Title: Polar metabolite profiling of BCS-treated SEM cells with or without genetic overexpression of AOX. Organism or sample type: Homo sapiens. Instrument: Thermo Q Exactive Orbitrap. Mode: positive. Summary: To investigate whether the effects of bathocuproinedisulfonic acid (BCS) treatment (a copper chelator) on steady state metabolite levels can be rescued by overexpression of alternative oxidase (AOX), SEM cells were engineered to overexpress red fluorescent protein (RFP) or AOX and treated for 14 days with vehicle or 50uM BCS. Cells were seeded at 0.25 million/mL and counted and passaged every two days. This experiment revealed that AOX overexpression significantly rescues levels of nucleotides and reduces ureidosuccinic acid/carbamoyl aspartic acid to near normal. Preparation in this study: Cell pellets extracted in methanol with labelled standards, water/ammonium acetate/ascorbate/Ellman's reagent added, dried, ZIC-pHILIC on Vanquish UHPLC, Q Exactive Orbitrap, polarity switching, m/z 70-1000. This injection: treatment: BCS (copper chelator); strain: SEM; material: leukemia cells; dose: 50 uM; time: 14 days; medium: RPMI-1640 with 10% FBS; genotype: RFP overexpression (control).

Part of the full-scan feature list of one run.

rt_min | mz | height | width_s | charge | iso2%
10.02 | 369.036 | 9.7e4 | 12 | - | -
10.02 | 364.071 | 8.2e4 | 12 | - | -
10.02 | 155.010 | 8.1e4 | 7 | - | -
10.02 | 699.052 | 5.9e4 | 7 | - | -
10.02 | 166.086 | 5.7e4 | 51 | - | -
10.02 | 120.044 | 5.6e4 | 10 | - | -
10.02 | 115.050 | 4.9e4 | 12 | - | -
10.05 | 345.032 | 4.7e5 | 10 | - | -
10.05 | 140.010 | 3.6e5 | 12 | - | -
10.05 | 321.052 | 3.3e5 | 15 | - | -
10.05 | 250.998 | 2.6e5 | 13 | - | -
10.05 | 356.085 | 2.5e5 | 10 | - | -
10.05 | 530.054 | 2.0e5 | 13 | - | -
10.05 | 272.999 | 9.1e4 | 10 | - | -
10.05 | 134.081 | 7.6e4 | 6 | - | -
10.05 | 211.169 | 7.4e4 | 42 | - | -
10.05 | 249.184 | 6.4e4 | 256 | - | -
10.05 | 478.097 | 5.9e4 | 10 | - | -
10.05 | 123.099 | 5.2e4 | 146 | - | -
10.05 | 421.320 | 3.7e4 | 15 | - | -
10.07 | 477.078 | 2.3e5 | 13 | - | -
10.07 | 218.078 | 1.6e5 | 10 | - | -
10.07 | 367.014 | 1.2e5 | 7 | - | -
10.07 | 476.096 | 1.1e5 | 13 | - | -
10.07 | 353.018 | 9.5e4 | 7 | - | -
10.07 | 272.980 | 9.4e4 | 9 | - | -
10.07 | 132.121 | 9.0e4 | 25 | - | -
10.07 | 176.961 | 4.4e4 | 12 | - | -
10.07 | 169.122 | 4.4e4 | 13 | - | -
10.07 | 91.054 | 4.2e4 | 15 | - | -
10.10 | 448.045 | 2.5e5 | 12 | - | -
10.10 | 302.085 | 2.1e5 | 9 | - | -
10.10 | 459.068 | 1.1e5 | 22 | - | -
10.10 | 216.984 | 7.5e4 | 12 | - | -
10.10 | 237.169 | 6.3e4 | 511 | - | -
10.10 | 240.142 | 6.0e4 | 27 | - | -
10.10 | 100.039 | 4.9e4 | 13 | - | -
10.10 | 237.107 | 4.8e4 | 27 | - | -
10.12 | 150.127 | 9.6e4 | 118 | - | -
10.12 | 115.094 | 7.6e4 | 69 | - | -
